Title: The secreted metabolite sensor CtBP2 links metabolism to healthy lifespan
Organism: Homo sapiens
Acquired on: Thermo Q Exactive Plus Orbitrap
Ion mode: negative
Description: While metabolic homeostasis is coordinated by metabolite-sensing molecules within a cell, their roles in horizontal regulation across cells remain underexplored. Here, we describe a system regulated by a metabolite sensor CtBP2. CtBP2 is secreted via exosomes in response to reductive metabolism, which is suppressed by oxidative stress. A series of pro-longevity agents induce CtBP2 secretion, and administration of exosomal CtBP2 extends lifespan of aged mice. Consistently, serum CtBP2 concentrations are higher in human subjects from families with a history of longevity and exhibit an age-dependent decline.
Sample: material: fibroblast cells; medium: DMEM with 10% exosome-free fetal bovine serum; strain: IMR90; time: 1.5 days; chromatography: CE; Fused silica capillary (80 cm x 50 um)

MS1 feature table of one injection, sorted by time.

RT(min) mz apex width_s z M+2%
1.04 292.923 5.8e3 3 - -
1.05 680.035 9.7e3 4 - -
1.05 96.970 5.0e3 2 - -
1.54 78.959 5.0e4 3 - -
1.55 96.970 1.8e5 2 - -
1.55 176.936 1.6e4 2 - -
1.56 76.970 7.5e3 2 - -
1.57 75.562 1.5e4 3 - -
1.58 78.959 2.8e5 3 - -
1.60 254.913 6.2e3 10 - -
1.61 174.947 2.7e4 6 - -
1.65 176.936 2.8e4 6 - -
1.65 76.970 1.2e4 6 - -
1.66 108.996 2.8e4 10 - -
1.66 75.562 1.7e4 7 - -
1.69 176.936 3.2e4 6 - -
1.69 76.970 1.4e4 3 - -
1.69 414.845 8.9e3 47 - -
1.73 75.562 1.8e4 5 - -
1.75 94.981 3.7e4 13 - -
1.77 76.970 1.5e4 4 - -
1.79 108.996 3.5e4 7 - -
1.79 110.985 9.4e3 36 - -
1.81 176.936 3.2e4 10 - -
1.82 586.854 2.1e4 49 - -
1.82 96.960 8.0e3 2 - -
1.82 98.974 6.5e3 20 - -
1.83 76.970 1.5e4 6 - -
1.84 311.168 1.1e4 49 - -
1.85 682.015 2.0e4 47 1 -
1.85 158.925 9.9e3 46 - -
1.90 174.947 3.9e4 23 - -
1.90 96.960 7.3e3 5 - -
1.92 432.856 1.1e4 48 - -
1.94 80.963 5.0e3 23 - -
1.97 221.025 7.2e3 72 - -
1.98 108.996 3.7e4 4 - -
1.98 176.936 3.7e4 10 - -
1.98 75.562 1.9e4 13 - -
1.99 94.981 4.4e4 9 - -
1.99 512.822 2.8e4 47 1 -
1.99 334.879 2.0e4 48 - -
1.99 236.903 1.4e4 46 - -
1.99 254.913 7.2e3 37 - -
1.99 572.789 4.9e3 42 - -
2.01 76.970 1.5e4 4 - -
2.01 412.882 7.9e3 47 - -
2.02 409.145 5.9e3 41 - -
2.04 76.970 1.7e4 6 - -
2.04 96.971 5.2e3 4 - -
2.04 555.994 4.9e3 3 - -
2.06 352.890 7.4e3 42 - -
2.08 108.996 3.5e4 5 - -
2.08 314.905 6.1e3 35 - -
2.09 75.562 1.8e4 11 - -
2.12 73.029 1.1e4 52 - -
2.17 96.960 8.5e3 4 - -
2.17 488.877 3.7e4 50 - -
2.17 176.936 3.4e4 5 - -
2.17 510.859 6.3e3 46 - -
2.18 610.799 3.7e4 47 - -
2.20 292.923 1.3e5 47 - -
2.20 176.936 3.4e4 3 - -
2.20 806.753 5.2e3 27 - -
2.20 166.066 4.9e3 71 - -
2.22 94.981 4.5e4 15 - -
2.22 75.562 2.0e4 7 - -
2.22 556.002 1.7e4 48 - -
2.24 96.960 9.8e3 5 - -
2.25 176.936 3.2e4 4 - -
2.26 194.988 5.6e3 46 - -
2.28 76.970 1.4e4 7 - -
2.28 244.985 5.2e3 39 - -
2.28 608.836 5.1e3 43 - -
2.29 216.928 9.8e3 38 - -
2.30 174.947 3.7e4 19 - -
2.31 194.946 2.1e5 47 - -
2.31 390.900 6.9e4 48 - -
2.31 339.200 5.0e3 49 - -
2.34 506.888 7.6e4 2 - -
2.34 508.885 1.8e4 2 - -
2.34 466.916 1.0e4 2 - -
2.34 546.823 7.0e3 2 - -
2.34 448.846 6.4e3 3 - -
2.34 324.949 6.2e3 3 - -
2.35 157.994 2.2e5 2 1 7
2.35 408.911 8.3e4 2 1 38
2.35 786.786 7.1e4 2 - -
2.35 884.763 6.4e4 2 - -
2.35 784.788 5.9e4 2 - -
2.35 882.765 5.7e4 2 - -
2.35 648.855 5.3e4 2 - -
2.35 686.810 5.0e4 2 - -
2.35 141.017 4.4e4 3 - -
2.35 624.810 4.0e4 3 - -
2.35 650.852 3.0e4 2 - -
2.35 722.787 2.7e4 2 - -
2.35 688.808 2.7e4 2 - -
2.35 746.831 2.4e4 2 - -
2.35 724.784 2.4e4 2 - -
2.35 434.948 2.3e4 2 - -
2.35 820.765 2.2e4 2 - -
2.35 336.971 1.6e4 2 - -
2.35 748.830 1.4e4 2 - -
2.35 588.853 9.2e3 2 - -
2.35 128.996 8.0e3 3 - -
2.35 684.830 7.2e3 48 - -
2.35 172.985 6.6e3 2 - -
2.35 858.720 6.6e3 4 - -
2.35 97.977 6.1e3 2 - -
2.35 584.865 6.0e3 2 - -
2.36 158.970 1.2e5 3 1 8
2.36 428.856 1.2e5 2 - -
2.36 550.878 7.8e4 3 1 43
2.36 452.901 7.3e4 3 1 34
2.36 526.833 6.6e4 3 - -
2.36 310.934 5.4e4 3 1 35
2.36 354.924 4.5e4 3 - -
2.36 155.002 3.7e4 2 - -
2.36 430.854 3.6e4 2 - -
2.36 114.980 2.9e4 4 - -
2.36 528.831 2.5e4 2 - -
2.36 212.957 2.5e4 3 - -
2.36 626.809 2.4e4 2 - -
2.36 392.898 1.9e4 3 - -
2.36 394.878 1.7e4 3 - -
2.36 590.832 1.4e4 3 - -
2.36 760.743 1.3e4 4 - -
2.36 490.875 1.2e4 2 - -
2.36 528.813 1.2e4 3 - -
2.36 492.855 1.1e4 3 - -
2.36 356.922 1.0e4 2 - -
2.36 454.880 7.8e3 3 - -
2.36 778.013 7.3e3 4 - -
2.36 356.903 7.0e3 3 - -
2.36 432.815 6.3e3 4 - -
2.36 181.072 5.5e3 8 - -
2.36 330.879 1.2e5 4 1 27
2.36 294.903 3.9e4 3 1 18
2.36 256.947 3.2e4 4 - -
2.36 388.911 1.8e4 3 - -
2.36 294.921 1.4e4 3 - -
2.36 196.945 1.3e4 5 - -
2.36 468.810 8.1e3 5 - -
2.36 468.791 7.1e3 3 - -
2.37 328.890 8.8e3 8 - -
2.37 234.900 7.9e3 12 - -
2.37 214.937 7.4e3 7 - -
2.37 370.814 7.2e3 5 - -
2.37 350.824 6.0e3 5 - -
2.37 334.838 5.9e3 5 - -
2.37 506.747 5.7e3 2 - -
2.38 160.949 3.5e4 5 - -
2.38 308.814 2.4e4 5 - -
2.38 236.861 1.7e4 4 - -
2.38 192.957 1.7e4 7 - -
2.38 406.791 1.5e4 5 - -
2.38 310.880 1.2e4 5 - -
2.38 116.959 6.4e3 4 - -
2.38 408.789 4.9e3 4 - -
2.38 404.802 4.8e3 6 - -
2.38 408.770 4.8e3 4 - -
2.39 272.837 1.6e4 4 - -
2.39 252.848 8.7e3 6 - -
2.39 190.892 7.0e3 7 - -
2.39 310.812 6.7e3 3 - -
2.39 542.723 5.8e3 6 - -
2.39 444.747 5.3e3 4 - -
2.40 232.902 7.8e4 13 - -
2.40 368.835 2.5e4 10 - -
2.40 196.926 2.2e4 13 - -
2.40 268.869 1.1e4 7 - -
2.40 270.858 9.0e3 7 - -
2.40 366.846 9.0e3 5 - -
2.40 386.791 7.5e3 5 - -
2.40 348.835 6.8e3 9 - -
2.40 306.825 6.4e3 6 - -
2.40 194.937 5.9e3 8 - -
2.40 370.833 5.9e3 8 - -
2.41 234.882 6.5e3 6 - -
2.41 464.823 5.2e3 11 - -
2.41 134.925 4.9e3 13 - -
2.42 176.936 1.6e4 3 - -
2.42 154.947 7.2e3 12 - -
2.42 150.947 6.3e3 9 - -
2.43 230.913 1.9e4 12 - -
2.43 152.936 8.6e3 12 - -
2.43 640.700 5.7e3 8 - -
2.45 108.996 2.9e4 9 - -
2.45 682.015 1.9e4 22 1 -
2.48 76.970 1.3e4 5 - -
2.53 108.996 3.1e4 6 - -
2.54 564.788 1.0e4 18 - -
2.55 174.947 3.8e4 13 - -
2.55 76.970 1.6e4 5 - -
2.56 94.981 4.0e4 3 - -
2.62 94.981 4.4e4 11 - -
2.62 110.985 9.3e3 148 - -
2.63 76.970 1.6e4 6 - -
2.64 108.996 3.1e4 3 - -
2.64 662.765 6.0e3 17 - -
2.65 176.936 2.8e4 17 - -
2.67 75.562 1.8e4 14 - -
2.67 526.833 1.8e4 15 - -
2.67 96.960 5.8e3 4 - -
2.68 586.854 5.7e3 8 - -
2.71 194.946 2.1e5 24 - -
2.71 292.923 9.5e4 16 - -
2.71 108.996 3.7e4 6 - -
2.71 174.947 3.6e4 8 - -
2.71 76.970 1.4e4 4 - -
2.71 624.810 1.1e4 13 - -
2.71 158.925 7.4e3 13 - -
2.72 390.900 3.6e4 10 - -
2.72 488.877 1.4e4 8 - -
2.72 512.822 8.7e3 7 - -
2.72 610.799 7.9e3 6 - -
2.72 334.879 7.1e3 9 - -
2.72 254.913 6.2e3 15 - -
2.73 98.974 6.9e3 3 - -
2.74 141.016 7.8e4 2 - -
2.74 314.905 1.2e4 2 - -
2.74 469.029 7.1e4 2 - -
2.75 305.023 2.4e5 2 1 -
2.75 387.026 1.6e5 2 1 -
2.75 282.957 1.3e5 2 1 -
2.75 181.009 1.2e5 3 - -
2.75 345.015 1.1e5 2 1 -
2.75 364.960 1.0e5 2 1 -
2.75 142.020 9.7e4 2 - -
2.75 260.976 8.5e4 2 1 -
2.75 328.984 7.1e4 2 1 -
2.75 246.981 6.5e4 3 1 -
2.75 410.987 6.2e4 2 - -
2.75 446.964 5.6e4 2 - -
2.75 427.018 5.3e4 2 - -
2.75 99.006 4.0e4 3 - -
2.75 492.990 3.5e4 2 1 -
2.75 320.997 2.8e4 2 - -
2.75 342.978 2.8e4 2 - -
2.75 142.996 2.7e4 2 - -
2.75 386.942 2.7e4 2 - -
2.75 468.945 2.6e4 2 - -
2.75 528.966 2.5e4 2 - -
2.75 380.934 2.2e4 3 - -
2.75 368.977 2.1e4 2 - -
2.75 403.000 2.1e4 2 - -
2.75 143.021 2.0e4 2 - -
2.75 238.994 2.0e4 3 - -
2.75 286.973 1.8e4 3 - -
2.75 342.895 1.7e4 3 - -
2.75 450.979 1.5e4 2 - -
2.75 360.989 1.4e4 2 - -
2.75 141.020 1.4e4 2 - -
2.75 402.916 1.4e4 2 - -
2.75 462.937 1.3e4 2 - -
2.75 322.950 1.3e4 3 - -
2.75 484.919 1.3e4 2 - -
2.75 278.986 1.3e4 2 - -
2.75 426.961 1.1e4 2 - -
2.75 566.922 1.1e4 2 - -
2.75 424.898 1.1e4 2 - -
2.75 352.945 9.2e3 2 - -
2.75 552.928 9.0e3 2 - -
2.75 506.901 8.9e3 2 - -
2.75 470.925 8.6e3 2 - -
2.75 516.951 8.4e3 2 - -
2.75 588.904 7.9e3 2 - -
2.75 258.987 7.8e3 2 - -
2.75 224.999 6.9e3 2 - -
2.75 434.948 6.2e3 2 - -
2.75 494.969 6.2e3 2 - -
2.75 360.935 5.6e3 3 - -
2.75 113.022 5.5e3 3 - -
2.75 340.989 5.5e3 2 - -
2.75 389.005 5.4e3 2 - -
2.76 178.973 1.4e5 3 1 1
2.76 200.954 3.6e4 3 - -
2.76 298.931 2.7e4 3 - -
2.76 204.970 1.8e4 3 - -
2.76 240.947 1.4e4 2 - -
2.76 388.922 9.4e3 2 - -
2.76 320.913 9.3e3 3 - -
2.76 262.955 8.2e3 3 - -
2.76 270.942 7.5e3 3 - -
2.76 306.919 7.5e3 2 - -
2.76 196.983 6.2e3 3 - -
2.76 440.872 5.3e3 3 - -
2.76 762.039 5.0e3 3 - -
2.77 260.892 3.4e4 3 - -
2.77 176.984 2.0e4 3 - -
2.77 358.869 1.5e4 3 - -
2.77 224.916 1.4e4 3 - -
2.77 144.975 1.2e4 3 - -
2.77 182.988 1.2e4 3 - -
2.77 206.950 1.2e4 2 - -
2.77 380.851 9.2e3 3 - -
2.77 278.932 7.8e3 4 - -
2.77 300.885 6.9e3 3 - -
2.77 276.949 6.6e3 4 - -
2.77 402.833 6.3e3 3 - -
2.77 500.809 5.8e3 3 - -
2.78 238.910 1.5e4 4 - -
2.78 158.944 1.1e4 5 - -
2.78 136.962 8.4e3 13 - -
2.78 276.866 8.3e3 5 - -
2.78 134.973 6.6e3 7 - -
2.78 478.828 6.4e3 4 - -
2.78 316.887 5.6e3 3 - -
2.78 294.906 4.9e3 9 - -
2.79 216.928 6.5e4 11 - -
2.79 336.887 2.2e4 6 - -
2.79 75.562 1.6e4 2 - -
2.79 214.939 1.6e4 6 - -
2.79 456.846 9.2e3 5 - -
2.79 180.952 6.3e3 8 - -
2.79 472.820 6.2e3 9 - -
2.79 494.802 5.5e3 3 - -
2.79 374.843 5.3e3 4 - -
2.81 314.905 2.8e4 13 - -
2.81 174.947 2.9e4 4 - -
2.81 232.902 1.7e4 20 - -
2.81 75.562 1.7e4 4 - -
2.81 196.926 4.8e3 14 - -
2.82 434.864 1.1e4 10 - -
2.83 76.970 1.3e4 5 - -
2.85 352.861 9.3e3 12 - -
2.86 94.981 3.8e4 2 - -
2.88 75.562 1.7e4 2 - -
2.88 214.939 8.9e3 7 - -
2.88 532.841 7.2e3 13 - -
2.89 94.981 4.0e4 5 - -
2.89 450.838 6.4e3 12 - -
2.89 194.988 5.7e3 112 - -
2.90 108.996 3.4e4 7 - -
2.91 76.970 1.5e4 4 - -
2.91 428.856 8.7e3 19 - -
2.92 141.017 8.5e4 3 - -
2.92 412.882 1.7e4 20 - -
2.92 330.879 1.0e4 19 - -
2.93 548.815 6.6e3 11 - -
2.94 174.947 3.5e4 9 - -
2.94 244.985 5.3e3 112 - -
2.95 176.936 2.9e4 10 - -
2.95 75.562 1.7e4 5 - -
2.95 76.970 1.6e4 4 - -
2.95 510.859 1.2e4 17 - -
2.95 608.836 7.2e3 8 - -
2.95 526.833 5.5e3 10 - -
3.00 98.974 8.0e3 20 - -
3.00 108.996 3.1e4 5 - -
3.00 174.992 2.2e4 3 - -
3.00 254.959 1.7e4 4 - -
3.00 76.970 1.3e4 2 - -
3.00 330.870 1.3e4 4 - -
3.00 214.883 1.2e4 4 - -
3.00 194.938 1.1e4 4 - -
3.00 189.008 8.1e3 3 - -
3.00 218.006 7.3e3 3 1 -
3.00 292.915 7.0e3 5 - -
3.00 146.997 6.8e3 3 - -
3.00 526.824 6.7e3 4 - -
3.00 132.982 5.7e3 3 - -
3.00 252.970 5.0e3 3 - -
3.00 450.829 4.8e3 3 - -
3.00 272.915 4.8e3 4 - -
3.01 428.847 8.9e3 4 - -
3.01 152.927 5.7e3 4 - -
3.04 334.879 8.4e3 10 - -
3.06 158.925 7.2e3 18 - -
3.06 94.981 4.1e4 8 - -
3.06 108.996 3.4e4 5 - -
3.06 76.970 1.7e4 4 - -
3.06 80.963 5.1e3 25 - -
3.06 144.992 5.0e3 5 - -
3.07 174.947 3.5e4 11 - -
3.08 610.799 9.0e3 4 - -
3.08 236.903 8.8e3 15 - -
3.08 586.854 6.5e3 4 - -
3.09 292.923 8.8e4 16 - -
3.09 390.900 3.5e4 12 - -
3.09 176.936 2.9e4 8 - -
3.09 488.877 1.3e4 7 - -
3.09 512.822 8.6e3 6 - -
3.09 254.913 5.7e3 6 - -
3.11 222.135 1.4e5 2 1 -
3.11 94.981 4.4e4 10 - -
3.11 260.090 2.2e4 2 - -
3.11 298.046 2.1e4 2 - -
3.11 274.906 6.9e3 4 - -
3.12 159.015 9.9e4 7 1 -
3.12 160.016 1.3e4 7 - -
3.12 179.961 7.0e3 7 - -
3.12 316.917 5.8e3 5 1 -
3.13 236.992 5.9e4 8 1 13
3.13 343.037 2.7e4 5 1 34
3.13 301.026 1.9e4 5 1 29
3.13 256.937 1.6e4 10 1 20
3.13 173.030 1.5e4 9 1 18
3.13 157.035 9.4e3 4 1 18
